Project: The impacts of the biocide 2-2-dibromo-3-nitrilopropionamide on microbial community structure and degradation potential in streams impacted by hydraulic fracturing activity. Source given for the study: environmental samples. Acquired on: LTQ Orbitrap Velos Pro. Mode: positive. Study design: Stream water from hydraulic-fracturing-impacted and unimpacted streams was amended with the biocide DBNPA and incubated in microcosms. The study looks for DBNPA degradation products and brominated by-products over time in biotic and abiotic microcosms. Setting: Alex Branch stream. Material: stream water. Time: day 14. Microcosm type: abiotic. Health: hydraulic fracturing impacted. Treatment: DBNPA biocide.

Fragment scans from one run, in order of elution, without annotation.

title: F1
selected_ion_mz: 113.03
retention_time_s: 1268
mass: [57.021, 67.981, 71.940, 72.937, 94.088, 95.049, 95.085, 105.927]
relInt: [390, 230, 179, 274, 217, 999, 356, 205]

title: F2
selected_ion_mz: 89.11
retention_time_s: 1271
mass: [52.036, 58.074, 62.085, 68.993, 72.081, 77.001, 77.999, 82.996, 87.004]
relInt: [21, 18, 20, 107, 999, 34, 797, 391, 405]

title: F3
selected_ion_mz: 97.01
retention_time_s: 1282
mass: [60.986, 70.917, 78.997, 79.078, 82.001, 89.902, 91.938, 94.995, 97.008]
relInt: [43, 15, 999, 16, 15, 17, 15, 18, 122]

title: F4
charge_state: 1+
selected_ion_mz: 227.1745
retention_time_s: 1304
mass: [100.112, 117.139, 209.017, 209.165, 227.176]
relInt: [105, 25, 13, 999, 155]

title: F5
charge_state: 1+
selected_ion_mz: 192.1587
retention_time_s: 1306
mass: [98.097, 116.107, 156.139, 174.149, 192.160]
relInt: [18, 27, 168, 999, 431]

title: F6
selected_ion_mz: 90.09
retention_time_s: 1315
mass: [67.926, 71.068, 72.044, 73.962, 77.999, 79.052, 84.967, 87.004]
relInt: [61, 78, 999, 54, 116, 53, 60, 119]

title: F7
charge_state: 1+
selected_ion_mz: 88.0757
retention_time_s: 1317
mass: [50.929, 70.065, 71.049, 72.044, 77.908]
relInt: [25, 999, 212, 165, 23]

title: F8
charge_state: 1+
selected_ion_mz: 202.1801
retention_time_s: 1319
mass: [62.060, 84.081, 88.076, 108.044, 123.117, 128.107, 146.118, 173.001, 184.170, 202.180]
relInt: [130, 60, 30, 35, 198, 38, 881, 16, 68, 999]

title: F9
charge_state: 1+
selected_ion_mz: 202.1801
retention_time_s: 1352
mass: [62.060, 84.081, 88.076, 108.044, 120.024, 123.117, 128.107, 146.118, 184.170, 202.180]
relInt: [142, 62, 32, 75, 35, 196, 31, 999, 88, 214]

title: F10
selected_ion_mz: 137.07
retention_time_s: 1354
mass: [81.045, 82.029, 82.065, 92.049, 109.040, 109.076, 110.060, 119.061, 120.024, 120.044]
relInt: [21, 38, 104, 74, 182, 378, 999, 13, 46, 71]

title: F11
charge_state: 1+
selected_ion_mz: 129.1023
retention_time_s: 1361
mass: [70.065, 72.081, 86.084, 86.096, 87.092, 97.076, 111.080, 112.076, 112.100, 120.024]
relInt: [926, 167, 170, 999, 368, 569, 177, 156, 361, 380]

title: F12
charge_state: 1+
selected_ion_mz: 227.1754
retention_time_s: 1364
mass: [87.112, 101.116, 120.024, 128.058, 169.931, 181.930, 183.944, 209.925, 210.168, 210.875]
relInt: [24, 37, 289, 24, 32, 41, 31, 29, 999, 64]

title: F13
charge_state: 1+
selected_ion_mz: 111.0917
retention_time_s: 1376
mass: [58.065, 62.070, 66.049, 94.871]
relInt: [999, 669, 615, 600]

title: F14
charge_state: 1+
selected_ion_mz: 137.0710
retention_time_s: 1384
mass: [80.050, 81.045, 82.029, 82.065, 92.049, 109.040, 109.076, 110.060, 120.024, 137.071]
relInt: [15, 23, 38, 114, 73, 199, 405, 999, 22, 15]

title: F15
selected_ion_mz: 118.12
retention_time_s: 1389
mass: [58.065, 100.112, 101.115, 104.886]
relInt: [24, 999, 166, 20]

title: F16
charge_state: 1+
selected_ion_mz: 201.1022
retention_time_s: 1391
mass: [94.065, 108.044, 120.024, 184.076, 201.102]
relInt: [9, 448, 21, 49, 999]

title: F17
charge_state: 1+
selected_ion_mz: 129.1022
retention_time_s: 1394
mass: [70.065, 75.055, 83.085, 86.096, 87.092, 97.076, 111.092, 112.076, 112.100, 120.024]
relInt: [915, 187, 148, 687, 403, 999, 148, 157, 556, 430]

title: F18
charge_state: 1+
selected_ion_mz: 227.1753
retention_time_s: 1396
mass: [58.065, 58.986, 101.115, 108.044, 120.024, 132.987, 180.026, 181.930, 183.945, 210.168]
relInt: [48, 22, 30, 26, 268, 23, 25, 37, 28, 999]

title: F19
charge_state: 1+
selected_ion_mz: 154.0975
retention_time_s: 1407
mass: [84.081, 111.092, 126.103, 127.087, 137.071]
relInt: [88, 111, 127, 33, 999]

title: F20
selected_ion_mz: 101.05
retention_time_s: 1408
mass: [54.917, 57.076, 58.065, 72.081, 81.956, 81.990, 89.875, 95.131, 97.922]
relInt: [391, 487, 436, 999, 461, 418, 391, 428, 393]

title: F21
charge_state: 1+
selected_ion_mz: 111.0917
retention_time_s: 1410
mass: [54.993, 55.947, 58.065, 77.920, 81.952, 95.037, 103.964]
relInt: [733, 677, 999, 709, 798, 703, 756]

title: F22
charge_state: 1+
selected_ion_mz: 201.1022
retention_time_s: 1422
mass: [94.065, 108.044, 120.024, 184.076, 201.102]
relInt: [8, 308, 6, 36, 999]

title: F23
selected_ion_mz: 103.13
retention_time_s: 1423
mass: [58.065, 74.097, 83.011, 101.055, 103.131]
relInt: [383, 394, 184, 935, 999]

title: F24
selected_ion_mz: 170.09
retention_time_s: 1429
mass: [58.065, 70.017, 89.964, 91.909, 101.055, 120.024, 151.907, 151.919, 152.903, 153.066]
relInt: [106, 43, 59, 41, 530, 999, 44, 105, 58, 185]

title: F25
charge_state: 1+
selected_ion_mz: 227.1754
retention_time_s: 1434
mass: [58.065, 101.055, 101.115, 120.024, 169.931, 181.930, 182.914, 183.946, 209.924, 210.168]
relInt: [56, 244, 30, 221, 40, 50, 25, 34, 34, 999]

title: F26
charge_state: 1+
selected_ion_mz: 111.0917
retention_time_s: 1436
mass: [51.937, 58.065, 73.036, 77.106, 83.018, 83.049, 92.891, 94.122, 101.054, 106.143]
relInt: [379, 999, 378, 419, 419, 409, 389, 354, 519, 373]

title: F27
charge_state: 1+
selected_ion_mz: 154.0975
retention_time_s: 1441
mass: [84.081, 109.076, 111.092, 126.103, 127.087, 137.071, 154.098]
relInt: [103, 15, 148, 129, 43, 999, 123]

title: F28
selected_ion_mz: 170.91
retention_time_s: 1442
mass: [58.065, 101.055, 120.024, 129.102, 129.959, 152.864, 152.904, 153.102, 153.911, 155.974]
relInt: [174, 98, 421, 999, 64, 203, 417, 169, 68, 71]

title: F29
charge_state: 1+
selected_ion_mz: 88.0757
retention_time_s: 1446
mass: [50.068, 58.065, 67.970, 70.065, 71.049]
relInt: [57, 227, 63, 999, 232]

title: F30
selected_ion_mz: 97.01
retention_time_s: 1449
mass: [51.928, 53.003, 55.040, 58.065, 67.033, 78.997, 97.008]
relInt: [48, 55, 55, 170, 48, 999, 90]

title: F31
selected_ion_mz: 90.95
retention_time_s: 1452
mass: [58.065, 67.966, 69.908, 72.934, 81.105, 87.922]
relInt: [999, 326, 299, 314, 279, 252]

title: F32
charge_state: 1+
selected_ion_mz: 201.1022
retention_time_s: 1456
mass: [94.065, 108.044, 120.024, 184.076, 201.102]
relInt: [6, 343, 10, 40, 999]

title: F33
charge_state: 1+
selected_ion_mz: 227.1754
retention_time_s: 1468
mass: [58.065, 101.055, 115.878, 120.024, 169.930, 181.930, 183.946, 204.763, 209.926, 210.168]
relInt: [83, 95, 28, 262, 32, 41, 37, 27, 30, 999]

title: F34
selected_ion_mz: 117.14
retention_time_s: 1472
mass: [58.065, 58.929, 89.016, 100.112]
relInt: [112, 58, 60, 999]

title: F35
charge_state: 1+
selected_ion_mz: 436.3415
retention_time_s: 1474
mass: [120.024, 210.951, 231.003, 240.920, 322.916, 323.919, 324.913, 391.285, 395.686, 418.895]
relInt: [257, 90, 73, 69, 340, 204, 487, 999, 76, 77]

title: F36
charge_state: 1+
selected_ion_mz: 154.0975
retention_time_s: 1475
mass: [84.081, 109.076, 111.092, 126.103, 127.087, 137.071, 154.097]
relInt: [138, 13, 179, 117, 56, 999, 15]

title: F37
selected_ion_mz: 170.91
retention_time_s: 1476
mass: [56.037, 58.065, 101.055, 120.024, 129.102, 147.970, 152.863, 152.903, 153.102, 155.975]
relInt: [113, 300, 212, 931, 245, 124, 209, 999, 350, 145]

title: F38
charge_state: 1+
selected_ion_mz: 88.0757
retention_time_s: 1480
mass: [58.065, 70.065, 71.049, 72.967, 74.969, 84.954]
relInt: [206, 999, 182, 59, 55, 62]

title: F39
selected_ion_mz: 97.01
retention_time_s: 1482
mass: [56.921, 58.065, 60.067, 68.890, 76.066, 78.039, 78.997, 83.031, 92.037]
relInt: [93, 346, 87, 83, 104, 87, 999, 114, 108]

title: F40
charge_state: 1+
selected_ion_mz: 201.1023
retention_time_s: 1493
mass: [58.065, 94.065, 101.055, 108.044, 120.024, 184.076, 201.102]
relInt: [10, 13, 6, 536, 22, 48, 999]

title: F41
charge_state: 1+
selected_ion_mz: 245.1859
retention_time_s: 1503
mass: [100.112, 117.139, 147.043, 199.962, 201.851, 209.165, 210.149, 227.176, 228.159, 245.186]
relInt: [141, 72, 11, 27, 21, 999, 74, 553, 24, 72]

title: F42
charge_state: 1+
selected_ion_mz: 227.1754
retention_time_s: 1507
mass: [52.070, 58.065, 69.061, 100.112, 120.024, 133.874, 181.931, 191.037, 210.168, 210.852]
relInt: [16, 43, 17, 32, 86, 16, 20, 18, 999, 16]

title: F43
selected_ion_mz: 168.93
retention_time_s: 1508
mass: [58.065, 62.891, 120.024, 131.023, 136.063, 138.960, 140.953, 150.915, 152.058, 158.964]
relInt: [476, 212, 999, 186, 702, 210, 249, 446, 256, 234]

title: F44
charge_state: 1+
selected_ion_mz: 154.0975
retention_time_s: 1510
mass: [84.081, 109.076, 111.092, 126.066, 126.103, 127.087, 137.071]
relInt: [153, 15, 202, 10, 111, 66, 999]

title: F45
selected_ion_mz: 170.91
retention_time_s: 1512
mass: [58.065, 59.926, 60.939, 64.044, 120.024, 122.023, 123.841, 148.118, 152.863, 152.903]
relInt: [320, 123, 114, 160, 770, 132, 142, 184, 367, 999]

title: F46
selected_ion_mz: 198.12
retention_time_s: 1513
mass: [120.024, 153.911, 154.134, 169.930, 170.914, 171.922, 181.097, 181.918, 193.930, 195.946]
relInt: [153, 217, 151, 999, 156, 243, 115, 142, 183, 385]

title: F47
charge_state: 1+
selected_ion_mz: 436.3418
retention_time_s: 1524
mass: [120.024, 212.949, 238.888, 322.916, 323.921, 324.913, 391.285, 399.779, 402.043, 410.022]
relInt: [164, 61, 65, 241, 148, 254, 999, 61, 57, 58]

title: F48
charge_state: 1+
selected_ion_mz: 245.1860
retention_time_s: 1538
mass: [100.112, 117.139, 147.043, 199.962, 201.851, 209.165, 210.149, 227.176, 228.159, 245.186]
relInt: [129, 64, 31, 59, 25, 999, 74, 564, 26, 27]

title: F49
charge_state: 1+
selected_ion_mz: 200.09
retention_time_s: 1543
mass: [56.975, 120.024, 171.092, 171.930, 172.075, 172.100, 181.076, 182.060, 183.063, 195.931]
relInt: [64, 354, 999, 334, 95, 576, 71, 679, 128, 759]

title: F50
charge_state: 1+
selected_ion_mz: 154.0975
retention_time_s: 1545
mass: [72.044, 84.081, 109.076, 111.092, 126.066, 126.103, 127.087, 137.042, 137.071]
relInt: [11, 178, 12, 231, 13, 103, 75, 22, 999]

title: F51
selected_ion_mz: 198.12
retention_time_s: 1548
mass: [120.024, 153.911, 154.134, 169.930, 170.914, 171.922, 181.097, 181.917, 193.930, 195.946]
relInt: [107, 139, 109, 999, 195, 154, 103, 133, 229, 409]

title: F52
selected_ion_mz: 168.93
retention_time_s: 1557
mass: [58.065, 98.855, 120.024, 124.083, 127.044, 136.063, 141.055, 141.066, 150.915, 158.964]
relInt: [304, 241, 999, 241, 253, 663, 436, 262, 428, 269]

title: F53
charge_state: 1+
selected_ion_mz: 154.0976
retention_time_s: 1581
mass: [84.081, 109.076, 111.092, 120.024, 126.066, 126.103, 127.087, 137.042, 137.071]
relInt: [151, 16, 238, 37, 11, 111, 94, 24, 999]

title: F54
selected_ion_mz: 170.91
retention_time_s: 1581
mass: [56.905, 58.065, 67.064, 79.969, 82.014, 89.110, 120.024, 152.864, 152.904, 153.101]
relInt: [102, 229, 99, 104, 104, 101, 999, 178, 555, 102]

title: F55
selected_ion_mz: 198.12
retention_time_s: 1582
mass: [120.024, 153.911, 154.134, 169.930, 170.914, 171.922, 181.918, 185.901, 193.930, 195.946]
relInt: [209, 139, 170, 999, 207, 180, 153, 128, 235, 414]

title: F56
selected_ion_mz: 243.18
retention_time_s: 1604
mass: [120.024, 123.117, 173.123, 193.139, 196.954, 197.961, 202.107, 215.152, 225.977, 226.144]
relInt: [12, 31, 100, 999, 23, 24, 12, 186, 16, 15]

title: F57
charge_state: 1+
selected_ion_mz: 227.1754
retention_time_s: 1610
mass: [63.893, 100.112, 101.115, 120.024, 136.006, 163.162, 165.197, 181.930, 183.945, 210.168]
relInt: [18, 34, 33, 96, 31, 18, 19, 26, 28, 999]

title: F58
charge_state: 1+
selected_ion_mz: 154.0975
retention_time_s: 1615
mass: [84.081, 109.076, 111.092, 120.024, 126.066, 126.103, 127.087, 137.043, 137.071]
relInt: [187, 13, 237, 24, 11, 109, 84, 44, 999]

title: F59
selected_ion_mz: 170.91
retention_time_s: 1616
mass: [57.000, 58.065, 61.998, 119.975, 120.024, 152.864, 152.903, 153.092]
relInt: [149, 166, 158, 196, 970, 259, 999, 200]

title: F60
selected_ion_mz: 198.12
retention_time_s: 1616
mass: [120.024, 153.911, 154.134, 169.930, 170.914, 171.922, 181.918, 185.901, 193.930, 195.946]
relInt: [113, 159, 128, 999, 145, 142, 126, 86, 207, 393]
